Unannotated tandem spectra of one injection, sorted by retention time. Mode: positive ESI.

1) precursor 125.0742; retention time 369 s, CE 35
intense, >25%: 102.0585. moderate, 5-25%: 125.0749, 102.0223, 120.0326. faint, <5%: 84.0482, 97.0764.

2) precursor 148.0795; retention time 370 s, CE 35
intense, >25%: 148.0797. moderate, 5-25%: 102.0586, 101.0827. faint, <5%: 131.0567, 133.0608, 130.0288.

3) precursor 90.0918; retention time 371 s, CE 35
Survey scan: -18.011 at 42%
intense, >25%: 72.0814, 90.0918. moderate, 5-25%: 70.0658.

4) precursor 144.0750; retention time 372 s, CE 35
intense, >25%: 99.0761, 101.0553, 100.0520, 129.0499, 100.0794, 130.0533.

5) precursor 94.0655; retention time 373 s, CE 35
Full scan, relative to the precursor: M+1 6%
intense, >25%: 94.0656. moderate, 5-25%: 71.0298. faint, <5%: 80.0350, 67.0550.

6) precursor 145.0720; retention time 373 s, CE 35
intense, >25%: 145.0722. moderate, 5-25%: 100.0794, 101.0553. faint, <5%: 101.0615, 100.0856, 102.0585, 130.0533, 130.0596, 101.0828, 131.0565, 121.9662.

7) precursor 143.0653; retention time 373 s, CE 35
intense, >25%: 143.0654. faint, <5%: 100.0519, 98.0727, 99.0760, 99.0487, 128.0465, 99.0549, 129.0498, 101.0554, 100.0578, 98.0790, 128.0527, 99.0822.

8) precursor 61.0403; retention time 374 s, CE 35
intense, >25%: 61.0404.

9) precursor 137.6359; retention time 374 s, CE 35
intense, >25%: 96.0448, 94.0656, 124.0394.

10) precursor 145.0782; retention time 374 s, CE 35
intense, >25%: 145.0784. moderate, 5-25%: 101.0553, 100.0794, 101.0615, 130.0532. faint, <5%: 100.0854, 102.0585, 130.0595, 101.0826, 131.0564.

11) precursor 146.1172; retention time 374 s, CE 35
intense, >25%: 102.0586, 101.0827, 131.0565. moderate, 5-25%: 84.0483.

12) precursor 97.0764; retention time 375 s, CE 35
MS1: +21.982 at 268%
intense, >25%: 97.0765. moderate, 5-25%: 56.0502, 56.9656. faint, <5%: 79.0418, 63.9054.

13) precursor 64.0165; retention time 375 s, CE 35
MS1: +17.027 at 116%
intense, >25%: 57.1056, 61.6696, 51.2690, 59.2887, 51.1136, 61.6418, 61.5763, 57.0629.

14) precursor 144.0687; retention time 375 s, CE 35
intense, >25%: 144.0688. moderate, 5-25%: 101.0553. faint, <5%: 99.0761, 100.0519, 100.0581, 99.0823, 129.0499, 101.0614, 129.0563, 100.0793, 130.0533, 100.0857.

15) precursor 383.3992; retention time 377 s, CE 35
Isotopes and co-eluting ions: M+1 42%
intense, >25%: 193.1338, 313.1753. moderate, 5-25%: 222.8148, 323.3344, 99.8939, 261.8395, 161.0705, 65.9033, 116.0223, 145.0856, 56.0450, 115.8916.

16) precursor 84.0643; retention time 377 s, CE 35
intense, >25%: 84.0643, 55.0372, 64.0100, 63.9697, 79.0318.

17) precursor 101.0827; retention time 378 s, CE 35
intense, >25%: 101.0826. faint, <5%: 74.0969.

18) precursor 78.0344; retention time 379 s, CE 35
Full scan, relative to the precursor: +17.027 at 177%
intense, >25%: 78.0345, 51.0237. moderate, 5-25%: 66.2956, 72.1801, 64.3303.

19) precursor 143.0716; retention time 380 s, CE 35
intense, >25%: 143.0718. moderate, 5-25%: 100.0520, 98.0727, 99.0760, 128.0466, 99.0487, 99.0549. faint, <5%: 129.0500, 98.0789, 100.0580, 101.0554, 128.0529, 99.0823.

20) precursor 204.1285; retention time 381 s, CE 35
intense, >25%: 146.0755. moderate, 5-25%: 59.0612. faint, <5%: 138.0550, 126.0553, 144.0653.

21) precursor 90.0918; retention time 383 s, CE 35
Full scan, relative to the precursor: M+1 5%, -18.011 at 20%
intense, >25%: 72.0815, 90.0919. moderate, 5-25%: 70.0658.

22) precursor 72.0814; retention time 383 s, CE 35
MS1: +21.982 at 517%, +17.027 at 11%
intense, >25%: 72.0815. moderate, 5-25%: 55.0550. faint, <5%: 70.0659, 57.0581, 56.0503, 67.0164.

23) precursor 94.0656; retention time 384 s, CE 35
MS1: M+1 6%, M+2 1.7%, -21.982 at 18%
intense, >25%: 94.0656. moderate, 5-25%: 71.0298. faint, <5%: 82.5377, 80.0350, 71.5301.

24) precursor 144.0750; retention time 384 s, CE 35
intense, >25%: 144.0750. moderate, 5-25%: 101.0553, 99.0760, 100.0582, 100.0520, 99.0821. faint, <5%: 129.0498, 101.0614, 100.0794, 130.0531, 129.0560, 100.0857, 102.0587, 121.9660.

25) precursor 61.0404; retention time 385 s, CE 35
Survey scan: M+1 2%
intense, >25%: 61.0404.

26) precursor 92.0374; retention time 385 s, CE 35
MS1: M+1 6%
intense, >25%: 52.0190, 65.0267. moderate, 5-25%: 92.0374, 62.0532, 71.0199, 52.9243, 73.9671, 70.0740.

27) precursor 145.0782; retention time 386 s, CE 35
intense, >25%: 145.0784. moderate, 5-25%: 101.0553, 100.0794, 101.0615, 100.0856. faint, <5%: 102.0586, 130.0532, 121.9663, 130.0595, 101.0827, 131.0566.

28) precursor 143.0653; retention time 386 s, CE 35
intense, >25%: 143.0655. faint, <5%: 100.0520, 98.0727, 99.0760, 99.0487, 128.0466, 129.0497, 100.0579, 99.0547, 98.0787, 128.0528, 101.0553.

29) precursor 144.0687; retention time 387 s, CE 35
intense, >25%: 144.0687. faint, <5%: 101.0554, 100.0581, 99.0760, 129.0499, 100.0794, 130.0533, 102.0585.

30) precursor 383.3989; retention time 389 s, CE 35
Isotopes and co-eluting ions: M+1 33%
intense, >25%: 193.1334, 218.8367, 313.1750. moderate, 5-25%: 365.2062, 76.9033, 258.2270, 78.9126, 163.7974.

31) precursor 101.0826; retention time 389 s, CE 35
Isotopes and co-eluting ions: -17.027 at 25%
intense, >25%: 101.0827. faint, <5%: 59.0611, 74.0971, 84.0813, 99.1295, 89.0088, 96.0590.

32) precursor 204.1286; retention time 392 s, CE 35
intense, >25%: 146.0755. moderate, 5-25%: 59.0611, 138.0548. faint, <5%: 126.0550, 162.0999, 186.1128, 144.0653, 99.9886, 57.0668, 82.9498.

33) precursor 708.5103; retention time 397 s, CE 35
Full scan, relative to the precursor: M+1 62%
intense, >25%: 663.4531, 495.2655, 439.2027, 327.0781, 607.3901. moderate, 5-25%: 551.3304, 383.1399, 64.0816, 335.0760, 646.3154, 401.8894, 517.0847, 476.4506, 450.2141.

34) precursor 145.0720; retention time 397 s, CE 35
intense, >25%: 145.0720. moderate, 5-25%: 101.0553. faint, <5%: 121.9663, 101.0614, 100.0794, 100.0855, 130.0531, 102.0586, 130.0593, 101.0826, 62.9297, 131.0564.

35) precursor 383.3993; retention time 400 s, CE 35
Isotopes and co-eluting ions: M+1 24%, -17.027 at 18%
intense, >25%: 193.1333, 218.2745, 313.1747. moderate, 5-25%: 145.0862, 271.0124, 83.0072, 143.9664, 83.0542, 135.8238, 75.9919.

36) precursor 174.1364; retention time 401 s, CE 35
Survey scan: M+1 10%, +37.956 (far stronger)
intense, >25%: 128.1311. moderate, 5-25%: 127.1249, 174.1366. faint, <5%: 125.0474, 110.0604, 94.0657, 93.0578.

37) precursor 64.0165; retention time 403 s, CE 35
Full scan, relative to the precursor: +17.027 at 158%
intense, >25%: 64.0188, 63.6619.

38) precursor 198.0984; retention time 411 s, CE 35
intense, >25%: 137.0458, 62.0607, 95.0609, 83.0861, 152.1071, 57.0706, 56.0501, 97.1016, 69.0706, 138.0967, 154.8323.

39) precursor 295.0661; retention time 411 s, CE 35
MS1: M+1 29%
intense, >25%: 159.0280. moderate, 5-25%: 239.2627, 226.7999, 83.0709, 102.9260, 51.0268, 202.8350.

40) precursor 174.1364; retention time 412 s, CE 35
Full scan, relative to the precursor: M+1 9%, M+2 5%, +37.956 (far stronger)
intense, >25%: 128.1311. moderate, 5-25%: 127.1249, 174.1365. faint, <5%: 138.0932.

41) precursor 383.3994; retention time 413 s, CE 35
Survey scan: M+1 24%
intense, >25%: 193.1335, 218.9946, 365.2079. moderate, 5-25%: 313.1764, 222.9063, 104.1076, 295.1663, 54.9322, 191.2014.

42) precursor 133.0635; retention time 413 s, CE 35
intense, >25%: 133.0641, 105.0797, 67.0957, 60.0142.

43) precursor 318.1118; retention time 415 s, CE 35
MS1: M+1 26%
intense, >25%: 313.1066, 295.0958, 290.0904, 217.1597, 248.0443, 254.0331. moderate, 5-25%: 270.0642, 318.1123, 272.0797, 300.1438, 230.0326, 288.0752, 272.1483, 270.2798.

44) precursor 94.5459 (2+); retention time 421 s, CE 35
intense, >25%: 71.0298. moderate, 5-25%: 80.0350, 71.5299, 82.5376, 72.0286, 83.0379, 83.5365, 81.0338, 80.5355. faint, <5%: 100.0248, 62.0246, 68.0502, 91.5429, 67.0549.

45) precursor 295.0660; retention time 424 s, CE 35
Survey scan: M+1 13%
intense, >25%: 159.0278. moderate, 5-25%: 221.2351. faint, <5%: 158.1532, 277.1537, 156.1776, 120.9411, 278.1826, 69.9483, 150.9581.

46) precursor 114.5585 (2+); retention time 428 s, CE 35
intense, >25%: 72.0815. moderate, 5-25%: 219.3274, 98.0968, 70.0658, 69.0706, 96.0812, 79.0549, 97.0847, 59.0613, 58.0657, 152.1923, 90.6221, 152.5387, 75.4724.

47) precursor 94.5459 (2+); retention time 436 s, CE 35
intense, >25%: 71.0298, 82.5376. moderate, 5-25%: 80.0350, 72.0285, 71.5298, 83.0379, 80.5351, 83.5364, 62.0245. faint, <5%: 100.0249, 81.0337, 68.0501, 67.0548.

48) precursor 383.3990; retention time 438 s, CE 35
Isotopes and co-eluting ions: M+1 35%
intense, >25%: 193.1333, 313.1747. moderate, 5-25%: 100.0624, 86.0971, 284.6887, 73.0188, 196.1679, 229.1302, 86.0569.

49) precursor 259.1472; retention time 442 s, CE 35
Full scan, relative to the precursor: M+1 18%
intense, >25%: 212.9763, 235.9916, 217.1587, 57.0706, 114.0916, 161.0966, 171.1167, 175.1121. moderate, 5-25%: 173.9350, 189.1634, 161.1323, 126.8628.

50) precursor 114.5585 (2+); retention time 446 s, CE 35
intense, >25%: 72.0815, 98.0970, 79.0548, 69.0705. moderate, 5-25%: 218.6398, 70.0658, 96.0812, 218.6527, 68.0501, 72.2311, 158.4153, 82.3451, 59.0610, 187.1007.

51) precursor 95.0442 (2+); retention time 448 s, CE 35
intense, >25%: 72.0285, 81.0337, 83.5363, 71.5298. moderate, 5-25%: 71.0297, 68.0502, 67.0549, 54.0346, 92.5416, 113.0348, 83.0380, 53.9982, 80.5353, 82.5377.

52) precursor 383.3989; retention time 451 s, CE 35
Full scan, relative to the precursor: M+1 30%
intense, >25%: 215.9621, 193.1334, 215.9748. moderate, 5-25%: 86.0970, 313.1756, 360.0584, 266.0716, 64.0279, 56.9629, 195.0663, 192.1060, 267.8869, 69.9910, 73.8928.

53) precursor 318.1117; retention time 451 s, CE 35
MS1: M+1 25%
intense, >25%: 313.1066, 295.0959, 290.0905, 248.0434, 254.0330. moderate, 5-25%: 318.1126, 270.0640, 288.0750, 300.1436, 196.9735, 230.0326, 272.0432, 272.0801, 292.0469.

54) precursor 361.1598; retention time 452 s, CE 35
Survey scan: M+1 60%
intense, >25%: 361.1603. moderate, 5-25%: 302.1472, 333.1298, 258.1212, 184.0840. faint, <5%: 271.1281, 228.1102, 241.0810, 331.1496, 283.1278, 310.1140, 86.0968, 317.1353, 61.9348.

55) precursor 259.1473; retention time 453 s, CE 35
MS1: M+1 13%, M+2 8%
intense, >25%: 212.9762, 235.9926, 217.1589. moderate, 5-25%: 231.1754, 133.1014, 128.0454, 189.1638, 161.0960, 175.1113, 127.0693, 160.8661, 213.1632, 158.1922, 53.0772.

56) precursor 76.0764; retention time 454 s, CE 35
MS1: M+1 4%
intense, >25%: 59.0737, 58.0659, 76.0763.

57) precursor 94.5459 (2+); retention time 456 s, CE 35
intense, >25%: 71.0298, 82.5377, 71.5300. moderate, 5-25%: 80.0350, 72.0286, 83.0378, 81.0337, 83.5365. faint, <5%: 80.5355, 100.0248, 91.5429, 62.0246, 68.0502, 54.0346.

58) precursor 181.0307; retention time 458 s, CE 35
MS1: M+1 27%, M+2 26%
intense, >25%: 153.0094, 134.9989, 176.0254, 158.0150. moderate, 5-25%: 181.0306. faint, <5%: 116.9888.

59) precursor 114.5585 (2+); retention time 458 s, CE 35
intense, >25%: 72.0814, 215.0703, 98.0968, 69.0705. moderate, 5-25%: 70.0657, 96.0812, 79.0548, 68.0503, 71.0691, 55.0550, 72.2825, 58.0660, 88.6863, 85.0765.

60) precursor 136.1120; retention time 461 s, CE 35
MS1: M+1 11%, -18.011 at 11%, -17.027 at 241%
intense, >25%: 136.1121. faint, <5%: 121.0888.

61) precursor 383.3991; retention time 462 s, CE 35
intense, >25%: 193.1335, 301.9972, 295.6782. moderate, 5-25%: 165.8793, 258.1192, 379.8546, 145.8173, 68.8955, 64.0589.

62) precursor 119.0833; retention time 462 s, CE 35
intense, >25%: 119.0837, 60.0771, 59.0692, 59.0737. moderate, 5-25%: 58.0659, 60.0708, 59.0629.

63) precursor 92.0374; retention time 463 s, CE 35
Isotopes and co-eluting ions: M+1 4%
intense, >25%: 52.0190. moderate, 5-25%: 65.0266, 92.0373, 66.0217.

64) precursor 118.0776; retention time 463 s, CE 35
intense, >25%: 59.0737, 58.0659.

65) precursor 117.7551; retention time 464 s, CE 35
intense, >25%: 59.0737, 58.0659.

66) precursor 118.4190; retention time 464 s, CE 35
intense, >25%: 59.0737, 58.0659.

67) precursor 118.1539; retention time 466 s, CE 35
intense, >25%: 59.0737, 58.0659.

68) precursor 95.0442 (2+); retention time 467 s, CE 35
intense, >25%: 72.0285, 81.0337, 71.5300, 83.5364. moderate, 5-25%: 71.0297, 54.0346, 67.0549, 68.0501, 53.9983, 82.5376. faint, <5%: 113.0348, 80.5354, 105.0452, 101.3185.

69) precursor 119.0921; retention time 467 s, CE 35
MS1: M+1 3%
intense, >25%: 119.0897. moderate, 5-25%: 60.0771. faint, <5%: 59.0692, 59.0737, 58.0659, 60.0707, 59.0630.

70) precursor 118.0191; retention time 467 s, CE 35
intense, >25%: 59.0737, 58.0659.

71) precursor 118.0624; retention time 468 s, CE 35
intense, >25%: 59.0737, 58.0659.

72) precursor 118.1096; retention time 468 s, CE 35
intense, >25%: 59.0737, 58.0659.

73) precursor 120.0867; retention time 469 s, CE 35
intense, >25%: 120.0904. moderate, 5-25%: 59.0737, 58.0659. faint, <5%: 60.0771, 59.0693, 61.0804, 61.0741, 60.0726, 60.0663, 60.0708.

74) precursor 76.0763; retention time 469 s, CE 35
intense, >25%: 58.0659, 59.0737, 76.0764.

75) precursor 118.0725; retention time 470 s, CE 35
intense, >25%: 59.0737, 58.0659.

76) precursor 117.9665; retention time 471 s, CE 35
intense, >25%: 59.0737, 58.0659.

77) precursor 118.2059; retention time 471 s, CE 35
intense, >25%: 59.0737, 58.0659.

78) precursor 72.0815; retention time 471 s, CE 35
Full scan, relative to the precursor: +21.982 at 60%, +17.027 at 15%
intense, >25%: 72.0814. moderate, 5-25%: 55.0550, 57.0581. faint, <5%: 57.4118, 57.5229, 53.0393, 70.0660, 62.0002.

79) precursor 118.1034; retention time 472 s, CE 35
intense, >25%: 59.0737, 58.0659.

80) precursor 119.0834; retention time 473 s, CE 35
intense, >25%: 119.0837, 60.0771, 59.0693, 59.0737. moderate, 5-25%: 58.0659, 60.0708, 59.0629.

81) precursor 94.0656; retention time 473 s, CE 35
intense, >25%: 71.0298, 94.0656. moderate, 5-25%: 80.0350. faint, <5%: 62.0245.

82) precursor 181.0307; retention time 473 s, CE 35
intense, >25%: 153.0094, 134.9989, 176.0254, 158.0149. moderate, 5-25%: 181.0307. faint, <5%: 116.9886, 62.9824, 155.0136.

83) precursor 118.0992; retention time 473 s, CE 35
intense, >25%: 59.0737, 58.0659.

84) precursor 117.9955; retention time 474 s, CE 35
intense, >25%: 59.0737, 58.0659.

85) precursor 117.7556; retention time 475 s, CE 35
intense, >25%: 59.0737, 58.0659.

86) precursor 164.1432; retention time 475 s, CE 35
intense, >25%: 100.0248, 118.0351, 164.1434. moderate, 5-25%: 82.0144, 141.0509, 123.0404. faint, <5%: 136.0456, 159.0615.

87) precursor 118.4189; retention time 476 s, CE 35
intense, >25%: 59.0737, 58.0659.

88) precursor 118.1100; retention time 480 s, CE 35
intense, >25%: 59.0737, 58.0659.

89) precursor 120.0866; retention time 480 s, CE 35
intense, >25%: 120.0904. moderate, 5-25%: 59.0737, 58.0659. faint, <5%: 60.0771, 59.0692, 61.0804, 61.0741, 60.0707, 60.0726, 60.0663.

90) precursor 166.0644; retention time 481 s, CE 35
intense, >25%: 143.0301, 100.0247, 118.0351, 102.0223, 120.0326, 161.0406, 120.0143. moderate, 5-25%: 138.0247, 118.0865, 123.0404, 125.0380, 141.0507, 82.0144. faint, <5%: 120.0809.

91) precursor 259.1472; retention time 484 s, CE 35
intense, >25%: 216.8335, 212.9762, 235.9921, 217.1585. moderate, 5-25%: 97.0483, 137.0618, 241.8402, 203.1071, 199.9676, 189.1274, 51.9439, 65.9058, 79.9101, 68.0043.

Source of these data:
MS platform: Q Exactive
Study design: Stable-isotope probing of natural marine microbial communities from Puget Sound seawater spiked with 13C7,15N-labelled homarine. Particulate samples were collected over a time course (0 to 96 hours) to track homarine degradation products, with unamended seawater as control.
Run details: method: HILIC positive mode DDA; treatment: 13C7,15N-labelled homarine; dose: 90 nM; latitude and longitude as deposited: 48.15 N, 123.01 W; material: marine particulate matter on filter; time: 96 hours; setting: Puget Sound seawater, 8 m depth, summer
Data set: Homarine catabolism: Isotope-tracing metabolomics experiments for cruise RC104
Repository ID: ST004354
